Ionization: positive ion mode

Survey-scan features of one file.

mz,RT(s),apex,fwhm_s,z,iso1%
728.678,1062,3.5e1,3,-,-
595.470,1062,2.3e1,5,-,-
731.720,1062,2.2e1,7,-,-
544.481,1062,2.1e1,6,-,-
577.537,1063,5.0e1,7,-,-
549.500,1063,4.8e1,4,-,-
630.600,1063,4.6e1,6,-,-
586.514,1063,4.1e1,7,-,-
619.597,1063,4.0e1,4,-,-
545.480,1063,3.1e1,10,-,-
498.492,1063,2.8e1,4,-,-
750.519,1063,2.8e1,5,-,-
494.458,1063,2.6e1,3,-,-
341.269,1063,2.1e1,5,-,-
567.559,1063,4.4e1,5,-,-
569.578,1063,3.0e1,6,-,-
626.553,1063,2.3e1,6,-,-
380.328,1063,1.7e1,5,-,-
524.514,1064,4.8e1,8,-,-
595.604,1064,4.5e1,6,-,-
510.502,1064,4.3e1,3,-,-
591.560,1064,4.3e1,4,-,-
401.288,1064,4.0e1,9,1,33
385.291,1064,3.0e1,5,-,-
515.410,1064,2.3e1,5,-,-
541.556,1064,2.3e1,5,-,-
465.393,1064,1.7e1,6,-,-
355.274,1064,1.5e1,7,-,-
676.671,1064,5.0e1,6,-,-
535.487,1064,4.6e1,5,-,-
523.490,1064,4.1e1,9,-,-
357.256,1064,3.8e1,7,-,-
656.603,1064,3.6e1,9,-,-
688.669,1064,3.5e1,5,-,-
645.605,1064,3.5e1,5,-,-
583.602,1064,3.4e1,9,-,-
558.479,1064,2.8e1,11,-,-
544.465,1064,2.7e1,6,-,-
719.557,1064,2.7e1,4,-,-
509.482,1064,2.5e1,4,-,-
483.476,1064,1.5e1,6,-,-
438.382,1064,1.4e1,6,-,-
481.437,1064,1.1e1,3,-,-
124.084,1064,9.8e0,3,-,-
588.546,1065,5.2e1,6,-,-
537.500,1065,4.1e1,8,-,-
313.231,1065,4.0e1,10,-,-
521.468,1065,3.5e1,6,-,-
695.517,1065,1.6e1,4,-,-
527.423,1065,1.6e1,3,-,-
665.461,1065,1.4e1,5,-,-
539.528,1065,4.4e1,4,-,-
560.506,1065,4.3e1,2,-,-
603.560,1065,3.8e1,3,-,-
684.624,1065,3.4e1,3,-,-
557.455,1065,2.6e1,6,-,-
720.727,1065,2.1e1,7,-,-
721.743,1065,1.9e1,6,-,-
694.492,1065,1.8e1,4,-,-
623.620,1066,4.9e1,4,-,-
565.541,1066,4.9e1,9,-,-
553.545,1066,4.5e1,7,-,-
686.637,1066,3.8e1,4,-,-
682.626,1066,3.6e1,3,-,-
586.524,1066,3.2e1,4,-,-
371.277,1066,2.6e1,5,-,-
703.549,1066,2.2e1,4,-,-
658.616,1066,5.3e1,4,-,-
526.528,1066,4.8e1,8,-,-
577.547,1066,4.1e1,4,-,-
679.677,1066,4.0e1,5,-,-
510.494,1066,3.8e1,3,-,-
520.484,1066,3.1e1,3,-,-
136.019,1066,1.8e1,9,-,-
362.932,1066,1.3e1,3,-,-
496.483,1067,3.2e1,8,-,-
475.401,1067,1.2e1,4,-,-
489.331,1068,1.9e1,3,-,-
663.661,1068,3.9e1,4,-,-
689.672,1068,2.4e1,4,-,-
109.521,1069,2.4e1,3,-,-
262.864,1070,5.2e1,5,-,-
178.991,1070,4.3e1,3,-,-
224.981,1070,3.0e1,3,-,-
174.958,1070,2.4e1,3,-,-
422.787,1070,3.8e1,4,-,-
158.000,1070,2.4e1,10,-,-
143.920,1070,2.1e1,3,-,-
358.812,1071,5.3e1,5,-,-
370.829,1071,5.2e1,3,-,-
475.713,1071,3.1e1,4,-,-
596.635,1071,1.6e1,6,-,-
140.954,1071,4.5e1,6,-,-
434.708,1072,2.3e1,5,-,-
224.987,1072,2.2e1,3,-,-
122.961,1072,1.4e1,8,-,-
735.522,1072,1.1e1,5,-,-
153.982,1072,4.2e1,4,-,-
109.023,1072,1.5e1,5,-,-
253.904,1073,5.1e1,5,-,-
139.467,1073,1.8e1,4,-,-
429.743,1073,2.2e1,2,-,-
133.928,1074,4.9e1,4,-,-
341.810,1074,4.7e1,5,-,-
214.895,1074,2.1e1,4,-,-
479.709,1074,2.1e1,5,-,-
294.870,1075,2.8e1,4,-,-
421.801,1076,2.4e1,4,-,-
110.520,1076,3.6e1,16,-,-
130.010,1076,9.1e0,4,-,-
138.994,1077,3.7e1,6,-,-
276.894,1077,2.2e1,5,-,-
170.985,1077,1.4e1,4,-,-
148.470,1077,1.2e1,4,-,-
146.977,1077,2.3e1,2,-,-
131.973,1077,2.3e1,7,-,-
127.458,1077,1.5e1,7,-,-
178.985,1077,1.3e1,6,-,-
256.888,1078,3.4e1,6,-,-
185.981,1078,3.3e1,8,-,-
223.987,1078,2.4e1,6,-,-
144.979,1078,2.6e1,10,-,-
289.880,1078,1.6e1,4,-,-
494.802,1079,3.6e1,5,-,-
140.993,1079,2.2e1,6,-,-
597.651,1079,1.8e1,5,-,-
262.860,1079,3.3e1,6,-,-
409.779,1079,1.4e1,5,-,-
218.869,1079,1.2e1,3,-,-
150.455,1079,7.1e0,4,-,-
259.887,1080,4.8e1,4,-,-
512.818,1080,4.3e1,9,-,-
410.796,1080,1.2e1,3,-,-
140.956,1080,3.2e1,7,-,-
156.972,1081,4.5e1,9,-,-
146.971,1081,2.4e1,4,-,-
509.726,1081,2.1e1,4,-,-
185.919,1081,1.8e1,7,-,-
407.790,1081,9.1e0,4,-,-
112.518,1081,8.1e0,6,-,-
275.892,1081,5.3e1,12,-,-
129.958,1081,1.9e1,5,-,-
471.818,1081,9.1e0,6,-,-
124.956,1081,8.4e0,4,-,-
493.743,1081,8.1e0,3,-,-
277.853,1081,8.1e0,4,-,-
145.990,1081,7.1e0,7,-,-
115.969,1082,4.8e1,8,-,-
263.866,1082,4.2e1,6,-,-
480.717,1082,3.3e1,18,1,39
136.459,1082,1.7e1,9,-,-
208.411,1082,1.5e1,5,-,-
595.630,1082,8.1e0,4,-,-
217.859,1082,1.4e1,6,-,-
129.954,1082,1.3e1,4,-,-
239.882,1082,1.2e1,5,-,-
229.874,1082,1.2e1,7,-,-
145.932,1083,3.5e1,4,-,-
105.963,1083,1.0e1,7,-,-
111.520,1083,9.1e0,3,-,-
285.894,1083,2.3e1,6,-,-
420.786,1083,1.7e1,4,-,-
131.927,1083,1.1e1,8,-,-
206.428,1083,9.1e0,5,-,-
149.951,1084,2.7e1,11,-,-
180.988,1084,1.3e1,5,-,-
293.860,1084,1.2e1,4,-,-
409.788,1084,1.3e1,10,-,-
214.895,1084,7.1e0,3,-,-
276.897,1085,4.4e1,18,-,-
301.896,1085,1.4e1,4,-,-
277.858,1085,1.0e1,3,-,-
185.983,1085,2.7e1,12,-,-
334.788,1085,1.4e1,6,-,-
105.959,1085,1.1e1,8,-,-
213.883,1085,9.7e0,4,-,-
595.638,1085,8.2e0,3,-,-
509.713,1086,2.9e1,12,-,-
365.783,1086,1.5e1,6,-,-
225.893,1086,1.1e1,3,-,-
305.898,1087,2.5e1,5,-,-
304.889,1087,3.6e1,5,-,-
115.967,1088,5.0e1,21,-,-
451.787,1088,2.0e1,6,-,-
218.865,1088,1.7e1,7,-,-
264.871,1089,1.4e1,10,-,-
125.968,1089,1.0e1,7,-,-
242.891,1089,1.0e1,5,-,-
581.640,1089,8.1e0,6,-,-
103.962,1089,8.1e0,5,-,-
143.959,1089,4.8e1,17,-,-
453.780,1089,3.8e1,7,-,-
248.864,1089,1.6e1,5,-,-
117.955,1089,1.5e1,6,-,-
140.997,1090,1.4e1,4,-,-
184.983,1090,2.6e1,5,-,-
102.092,1090,1.7e1,3,-,-
244.869,1091,3.7e1,9,-,-
509.721,1091,2.3e1,8,-,-
318.800,1091,2.5e1,5,-,-
